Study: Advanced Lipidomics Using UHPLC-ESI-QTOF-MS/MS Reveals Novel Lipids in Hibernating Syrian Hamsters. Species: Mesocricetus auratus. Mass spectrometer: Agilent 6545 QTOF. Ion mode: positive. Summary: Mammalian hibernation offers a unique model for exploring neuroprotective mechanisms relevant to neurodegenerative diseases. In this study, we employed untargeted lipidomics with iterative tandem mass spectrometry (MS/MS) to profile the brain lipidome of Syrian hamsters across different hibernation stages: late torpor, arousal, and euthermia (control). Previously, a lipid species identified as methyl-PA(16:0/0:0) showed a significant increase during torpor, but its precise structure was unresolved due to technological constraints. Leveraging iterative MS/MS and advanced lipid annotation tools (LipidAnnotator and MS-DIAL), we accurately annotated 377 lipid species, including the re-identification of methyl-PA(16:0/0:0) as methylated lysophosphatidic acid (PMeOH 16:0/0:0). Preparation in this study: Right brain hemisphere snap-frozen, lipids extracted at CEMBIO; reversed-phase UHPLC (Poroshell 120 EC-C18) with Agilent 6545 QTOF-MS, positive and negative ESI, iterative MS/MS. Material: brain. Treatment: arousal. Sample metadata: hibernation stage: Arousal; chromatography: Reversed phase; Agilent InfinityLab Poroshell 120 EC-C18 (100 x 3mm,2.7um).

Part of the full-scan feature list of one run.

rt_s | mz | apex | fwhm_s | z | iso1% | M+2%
239 | 123.116 | 4.8e2 | 13 | - | - | -
240 | 628.499 | 1.4e3 | 73 | - | - | -
240 | 409.372 | 1.0e3 | 91 | - | - | -
240 | 389.397 | 1.0e3 | 104 | - | - | -
240 | 355.368 | 7.9e2 | 117 | - | - | -
240 | 284.295 | 6.5e2 | 12 | - | - | -
240 | 437.351 | 6.3e2 | 13 | - | - | -
240 | 601.437 | 5.0e2 | 7 | - | - | -
240 | 109.101 | 4.9e2 | 85 | - | - | -
241 | 328.321 | 2.5e3 | 5 | - | - | -
241 | 151.096 | 1.5e3 | 150 | - | - | -
241 | 725.522 | 5.1e2 | 20 | - | - | -
242 | 386.379 | 1.3e3 | 8 | - | - | -
243 | 612.504 | 7.1e2 | 19 | - | - | -
243 | 703.509 | 7.1e2 | 15 | 2 | 79 | -
243 | 160.133 | 4.9e2 | 15 | - | - | -
243 | 357.301 | 4.8e2 | 16 | - | - | -
244 | 190.126 | 5.5e2 | 58 | - | - | -
244 | 374.326 | 5.2e2 | 25 | - | - | -
245 | 681.494 | 8.7e2 | 7 | 2 | 59 | -
246 | 819.236 | 1.2e3 | 4 | - | - | -
246 | 778.211 | 1.0e3 | 4 | - | - | -
246 | 779.211 | 8.4e2 | 4 | - | - | -
246 | 821.236 | 8.1e2 | 4 | - | - | -
246 | 450.377 | 7.1e2 | 10 | - | - | -
246 | 614.142 | 6.9e2 | 6 | - | - | -
246 | 551.164 | 5.8e2 | 4 | - | - | -
246 | 479.405 | 5.4e2 | 99 | - | - | -
246 | 454.399 | 5.3e2 | 14 | - | - | -
246 | 437.264 | 4.9e2 | 13 | - | - | -
247 | 385.379 | 2.9e3 | 86 | - | - | -
247 | 371.101 | 2.8e3 | 4 | - | - | -
247 | 497.424 | 1.5e3 | 82 | - | - | -
247 | 455.336 | 1.3e3 | 6 | - | - | -
247 | 172.115 | 1.2e3 | 96 | - | - | -
247 | 242.284 | 9.1e2 | 133 | - | - | -
247 | 659.483 | 8.8e2 | 12 | 2 | 70 | -
247 | 456.285 | 8.1e2 | 272 | - | - | -
247 | 103.955 | 6.4e2 | 9 | - | - | -
247 | 415.343 | 5.7e2 | 7 | - | - | -
